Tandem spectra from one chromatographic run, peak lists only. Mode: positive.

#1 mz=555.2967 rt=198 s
m/z        Height [%]
---------------------
553.1895   3.2
555.2972   100.0

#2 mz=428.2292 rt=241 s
m/z        Height [%]
---------------------
133.0880   5.4
425.7219   5.3
428.2285   100.0

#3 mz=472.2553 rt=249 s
m/z        Height [%]
---------------------
189.0435   4.9
233.0696   4.8
469.2505   7.1
469.7505   7.6
470.2426   6.9
472.2555   100.0

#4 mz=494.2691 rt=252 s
m/z        Height [%]
---------------------
177.1110   3.8
491.2592   5.2
491.7635   3.5
492.2561   4.9
494.2687   100.0

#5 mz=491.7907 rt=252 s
m/z        Height [%]
---------------------
221.1360   100.0

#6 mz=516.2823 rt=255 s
m/z        Height [%]
---------------------
177.1128   6.0
513.7745   9.3
516.2808   100.0

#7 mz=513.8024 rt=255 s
m/z        Height [%]
---------------------
133.0892   100.0

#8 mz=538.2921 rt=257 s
m/z        Height [%]
---------------------
133.0871   3.9
144.0776   3.3
177.1124   5.1
233.0719   2.5
535.2828   3.4
535.7791   4.6
538.2936   100.0

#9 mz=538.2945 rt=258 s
m/z        Height [%]
---------------------
535.2693   4.9
538.2947   100.0

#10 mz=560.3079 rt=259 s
m/z        Height [%]
---------------------
144.0760   4.7
166.0837   2.9
188.1035   2.7
557.8014   3.6
560.3080   100.0

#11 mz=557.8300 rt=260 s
m/z        Height [%]
---------------------
133.0860   83.0
144.0770   100.0
155.0996   58.1
166.0882   55.9
177.1126   100.0

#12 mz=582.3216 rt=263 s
m/z        Height [%]
---------------------
133.0849   3.9
144.0784   3.5
177.1117   3.8
580.3149   3.9
582.3213   100.0

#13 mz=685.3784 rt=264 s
m/z        Height [%]
---------------------
481.2578   8.2
525.2934   6.1
569.3174   6.6
637.1483   5.4
682.8688   5.9
685.3792   100.0

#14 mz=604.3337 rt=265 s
m/z        Height [%]
---------------------
177.1148   6.1
604.3325   100.0

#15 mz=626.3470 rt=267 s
m/z        Height [%]
---------------------
144.0764   6.2
177.1150   4.3
623.8249   4.8
626.3499   100.0

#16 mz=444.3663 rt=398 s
m/z        Height [%]
---------------------
95.0825    4.3
99.0441    13.6
105.0681   5.7
107.0852   6.3
109.1033   6.3
119.0843   4.4
133.1021   8.7
147.1183   9.7
161.1337   4.2
177.1611   4.0
245.2250   10.1
263.2375   8.4
264.2441   10.0
307.2619   100.0
308.2645   27.3
325.2690   28.1
326.2786   5.1
444.3655   55.6

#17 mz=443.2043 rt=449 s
m/z        Height [%]
---------------------
142.9396   9.7
195.0578   5.6
318.0869   17.3
319.0842   7.4
363.2560   14.6
365.1514   4.8
401.1687   5.1
443.2034   100.0

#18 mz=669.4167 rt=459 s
m/z        Height [%]
---------------------
309.2749   7.9
666.9260   5.3
669.4210   100.0

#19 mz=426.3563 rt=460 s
m/z        Height [%]
---------------------
95.0859    4.1
97.1040    2.4
109.1003   4.7
121.1013   4.1
123.1170   3.3
135.1200   2.1
147.1167   2.5
149.1327   2.6
163.1489   3.2
307.2620   100.0
308.2650   37.7
309.2667   4.8
419.1734   2.5
426.3550   23.2

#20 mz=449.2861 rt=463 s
m/z        Height [%]
---------------------
156.0753   3.7
337.1569   3.8
365.1450   12.3
383.1537   9.8
384.1511   4.7
401.1660   10.2
402.1635   5.3
419.1788   8.4
449.2867   100.0

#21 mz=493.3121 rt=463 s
m/z        Height [%]
---------------------
365.1446   5.6
383.1487   8.1
384.1572   4.0
401.1626   5.0
419.1790   11.5
493.3109   100.0

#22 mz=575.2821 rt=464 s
m/z        Height [%]
---------------------
455.3306   14.8
456.3373   4.4
495.3259   7.8
573.3919   5.8
575.2821   100.0

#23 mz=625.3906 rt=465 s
m/z        Height [%]
---------------------
625.3878   100.0

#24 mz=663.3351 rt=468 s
m/z        Height [%]
---------------------
339.1605   2.2
543.3792   5.0
661.4420   7.4
663.3363   100.0

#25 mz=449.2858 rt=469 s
m/z        Height [%]
---------------------
111.0405   3.4
127.0374   2.4
156.0746   2.3
199.0946   4.1
337.1643   4.2
365.1431   9.5
366.1448   5.8
367.1414   2.9
383.1587   18.0
384.1562   3.9
385.1489   4.0
391.2090   2.7
392.1671   6.2
401.1618   17.2
402.1682   5.9
403.1651   3.5
419.1776   13.9
420.1829   3.5
437.1840   4.0
449.2859   100.0

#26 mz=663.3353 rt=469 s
m/z        Height [%]
---------------------
165.0879   1.9
371.1558   1.7
543.3840   4.8
661.4481   6.3
663.3364   100.0

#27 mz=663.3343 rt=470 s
m/z        Height [%]
---------------------
177.1088   1.9
371.1601   1.7
543.3828   8.7
544.3828   2.3
661.4442   7.8
663.3340   100.0

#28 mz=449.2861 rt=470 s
m/z        Height [%]
---------------------
365.1431   22.1
383.1553   13.4
384.1573   6.8
392.6669   5.1
401.1627   22.4
402.1664   13.9
404.1948   5.5
419.1789   5.0
420.1790   5.8
449.2863   100.0

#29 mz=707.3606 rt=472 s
m/z        Height [%]
---------------------
587.4133   6.8
606.4289   2.7
607.4066   2.6
705.4710   10.8
707.3598   100.0

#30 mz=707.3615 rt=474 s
m/z        Height [%]
---------------------
587.4092   3.5
606.4354   2.4
607.4423   3.4
705.4729   9.1
707.3611   100.0

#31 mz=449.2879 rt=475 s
m/z        Height [%]
---------------------
243.1214   2.8
283.2633   4.6
337.1623   5.3
365.1451   4.0
383.1537   10.8
384.1591   2.2
392.6577   3.3
401.1631   6.7
402.1740   3.7
402.2561   3.5
419.1768   6.2
420.1873   2.4
449.2883   100.0

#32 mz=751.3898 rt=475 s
m/z        Height [%]
---------------------
284.2695   3.0
651.4338   2.9
749.4996   3.1
751.3886   100.0

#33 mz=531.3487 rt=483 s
m/z        Height [%]
---------------------
296.2951   5.6
529.3338   5.3
529.3751   7.4
531.3497   100.0

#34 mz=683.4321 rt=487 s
m/z        Height [%]
---------------------
597.3214   1.3
683.4317   100.0

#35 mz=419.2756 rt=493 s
m/z        Height [%]
---------------------
127.0372   3.3
142.0586   2.2
199.0920   2.2
293.1321   5.2
297.2774   39.0
298.2815   20.5
299.2840   6.0
315.2193   4.0
353.2048   1.8
415.1828   2.4
416.3698   4.0
417.3768   4.4
419.2748   100.0

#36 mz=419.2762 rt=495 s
m/z        Height [%]
---------------------
127.0352   1.4
142.0590   1.4
293.1353   3.0
294.1388   1.1
295.1344   0.8
297.2766   20.7
298.2798   13.2
299.2874   2.8
333.1653   1.7
353.1932   0.9
397.1786   1.0
417.3751   1.3
419.2764   100.0

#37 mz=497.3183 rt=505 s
m/z        Height [%]
---------------------
166.0854   7.7
177.1075   8.9
241.2139   5.5
494.3148   8.7
495.3233   6.3
497.3157   100.0

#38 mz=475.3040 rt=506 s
m/z        Height [%]
---------------------
473.3430   100.0
475.3046   10.7

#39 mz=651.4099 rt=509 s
m/z        Height [%]
---------------------
133.0865   2.2
144.0786   3.9
166.0898   4.2
177.1125   2.2
188.0999   4.2
210.1147   2.1
333.1820   2.9
377.2156   1.5
648.3918   3.8
648.8973   2.0
649.4016   1.8
649.4462   6.9
651.4080   100.0

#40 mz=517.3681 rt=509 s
m/z        Height [%]
---------------------
385.1808   3.1
517.3685   100.0

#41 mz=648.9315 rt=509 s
m/z        Height [%]
---------------------
133.0848   100.0
134.0895   28.6
144.0761   80.2
166.0876   54.9
177.1125   53.9
210.1092   46.7
221.1371   56.4
333.1876   57.2
377.2154   86.6

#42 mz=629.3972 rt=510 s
m/z        Height [%]
---------------------
133.0858   3.1
134.0894   0.8
144.0770   2.3
166.0877   1.3
177.1096   2.5
188.1018   0.7
289.1608   1.5
333.1881   2.6
377.2095   1.6
399.2718   1.0
419.2209   0.7
421.2320   0.9
626.3804   1.2
626.8918   1.7
627.3748   0.8
629.3969   100.0

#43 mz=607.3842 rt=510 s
m/z        Height [%]
---------------------
117.0899   0.9
133.0855   3.8
144.0754   3.5
166.0902   1.8
177.1111   2.3
178.1132   0.8
183.2108   0.8
188.1016   1.8
221.1328   0.7
289.1599   1.2
333.1889   1.3
375.1970   1.1
377.2127   1.8
443.3001   1.2
604.3722   3.3
604.8732   2.2
605.4176   3.9
605.8774   0.9
607.3834   100.0

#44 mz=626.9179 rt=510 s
m/z        Height [%]
---------------------
133.0855   42.6
144.0769   31.6
166.0871   83.2
177.1117   100.0
188.1011   35.5
221.1384   41.9
232.1288   39.6
243.1179   31.1
265.1617   25.3
309.1892   26.7
331.1693   35.9
333.1863   82.5
377.2142   56.4
378.2146   24.0

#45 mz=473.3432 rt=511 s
m/z        Height [%]
---------------------
177.1111   2.3
473.3429   100.0

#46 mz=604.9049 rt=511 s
m/z        Height [%]
---------------------
102.0667   25.6
133.0858   100.0
144.0758   44.4
166.0893   63.5
177.1109   77.2
178.1114   17.7
188.1003   25.2
221.1366   56.7
289.1621   39.6
331.1706   20.1
333.1892   54.8
377.2152   65.4
399.2707   21.7
419.2195   18.4
421.2368   17.4
525.2811   18.2

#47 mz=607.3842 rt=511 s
m/z        Height [%]
---------------------
117.0920   0.7
133.0855   2.2
144.0764   2.3
166.0872   1.5
177.1104   2.3
183.2101   0.7
188.0998   1.9
210.1160   0.8
221.1380   1.6
232.1301   1.2
289.1612   1.4
333.1841   3.0
334.1877   0.7
377.2124   1.9
523.2704   1.0
569.3264   0.8
604.3705   1.2
604.8790   1.8
605.4167   1.8
605.8765   1.0
607.3840   100.0

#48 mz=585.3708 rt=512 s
m/z        Height [%]
---------------------
133.0852   1.7
144.0759   1.9
166.0891   1.7
177.1109   3.3
188.1018   1.2
221.1343   0.7
289.1637   1.5
309.2774   0.5
333.1876   1.8
357.2181   0.5
377.2154   1.9
419.2228   1.1
421.2354   0.8
463.2489   0.5
523.2756   0.5
569.3052   0.7
582.3658   1.2
582.8602   2.9
583.3681   1.3
585.3710   100.0

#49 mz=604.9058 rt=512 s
m/z        Height [%]
---------------------
102.0704   21.4
133.0854   89.1
144.0755   90.5
166.0882   48.9
177.1119   100.0
183.2081   27.7
188.1039   51.1
210.1138   25.5
221.1385   52.3
232.1239   24.2
289.1591   74.9
333.1880   53.6
377.2139   54.8
421.2325   26.7
563.3462   24.4

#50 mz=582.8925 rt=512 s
m/z        Height [%]
---------------------
102.0714   15.6
133.0869   74.5
144.0755   100.0
155.0985   17.9
166.0901   47.2
177.1115   87.8
178.1157   15.2
188.1014   53.7
210.1150   39.7
221.1371   20.7
289.1631   35.7
309.1891   16.7
333.1864   49.7
375.1962   18.6
377.2133   43.6
378.2142   15.7
419.2242   16.3
421.2416   25.2
569.3053   21.6

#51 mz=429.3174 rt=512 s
m/z        Height [%]
---------------------
142.9374   6.3
309.2780   12.8
310.2832   2.9
324.3234   5.3
347.2396   2.7
427.2090   28.9
429.3165   100.0

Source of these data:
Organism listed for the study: Homo sapiens
Acquired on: maXis
This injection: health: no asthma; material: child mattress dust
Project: Mattress Dust
Repository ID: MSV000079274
